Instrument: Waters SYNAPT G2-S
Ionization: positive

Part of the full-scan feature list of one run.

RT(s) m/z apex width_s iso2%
248 210.987 1.8e2 9 -
249 233.905 5.6e2 37 -
249 532.298 3.9e2 4 -
249 292.929 2.2e2 16 -
250 296.955 4.1e2 44 -
250 159.007 3.6e2 9 -
250 198.942 2.5e2 7 -
250 432.852 2.0e2 27 -
250 332.916 2.0e2 5 -
250 360.912 1.8e2 16 -
251 300.938 4.2e2 9 -
251 149.060 3.6e2 8 -
251 294.911 2.8e2 8 -
251 367.885 2.6e2 21 -
251 247.944 2.5e2 5 -
252 217.106 8.1e2 7 -
252 195.912 4.3e2 61 -
252 195.955 4.3e2 41 -
252 354.874 3.8e2 13 -
252 258.967 3.8e2 22 -
252 364.875 2.3e2 14 -
252 234.946 2.2e2 8 -
252 328.877 2.0e2 8 -
252 248.914 2.0e2 19 -
252 223.965 1.8e2 15 -
253 282.938 2.4e2 10 -
253 251.912 2.2e2 7 -
253 360.893 2.0e2 11 -
253 346.936 1.9e2 9 -
253 314.897 1.9e2 6 -
254 140.961 5.2e2 50 -
254 269.947 3.0e2 7 -
254 144.102 2.6e2 40 -
254 297.146 1.6e2 7 -
255 244.937 4.8e2 39 -
255 159.007 4.4e2 10 -
255 236.977 3.5e2 25 -
255 123.015 3.1e2 15 -
255 114.972 2.6e2 14 -
255 290.922 2.3e2 26 -
255 259.967 2.2e2 10 -
255 328.893 1.9e2 8 -
255 221.977 1.8e2 18 -
256 296.914 3.4e2 5 -
256 413.267 3.1e2 37 -
256 310.921 3.1e2 19 -
256 137.965 2.6e2 12 -
256 205.954 2.2e2 24 -
256 255.922 1.9e2 27 -
256 178.971 1.8e2 9 -
257 116.029 3.2e2 14 -
257 352.906 3.2e2 7 -
257 126.972 2.8e2 26 -
257 401.240 2.4e2 21 -
257 240.929 1.8e2 9 -
257 164.041 1.7e2 15 -
258 117.980 3.3e2 29 -
258 248.935 2.9e2 20 -
258 198.941 2.1e2 7 -
258 378.903 2.0e2 23 -
258 272.889 1.9e2 12 -
258 298.952 1.7e2 11 -
258 311.881 1.6e2 8 -
260 338.885 4.1e2 9 -
260 205.909 2.2e2 15 -
260 506.318 2.1e2 13 -
261 258.962 3.6e2 23 -
261 173.079 3.0e2 21 -
262 235.000 2.1e2 15 -
262 422.885 1.9e2 12 -
262 286.957 1.6e2 10 -
263 152.980 4.8e2 24 -
263 218.929 2.3e2 12 -
263 234.946 2.1e2 11 -
263 367.883 1.9e2 8 -
264 294.907 4.0e2 12 -
264 296.918 3.3e2 14 -
264 354.870 3.0e2 8 -
264 187.126 2.7e2 11 -
264 364.905 2.3e2 13 -
264 210.989 2.0e2 7 -
264 328.927 2.0e2 13 -
264 324.902 1.7e2 9 -
265 256.929 4.7e2 11 -
265 360.907 2.6e2 9 -
265 305.904 2.4e2 15 -
265 350.875 2.3e2 10 -
266 145.035 1.0e3 10 -
266 246.935 3.5e2 19 -
266 331.210 3.2e2 14 -
266 269.950 3.1e2 12 -
266 616.317 2.8e2 6 -
266 335.167 2.8e2 11 -
266 414.842 2.7e2 9 -
266 198.996 2.6e2 16 -
266 279.909 1.8e2 21 -
266 318.907 1.6e2 8 -
267 312.931 4.1e2 26 -
267 266.885 2.0e2 21 -
267 272.945 2.0e2 13 -
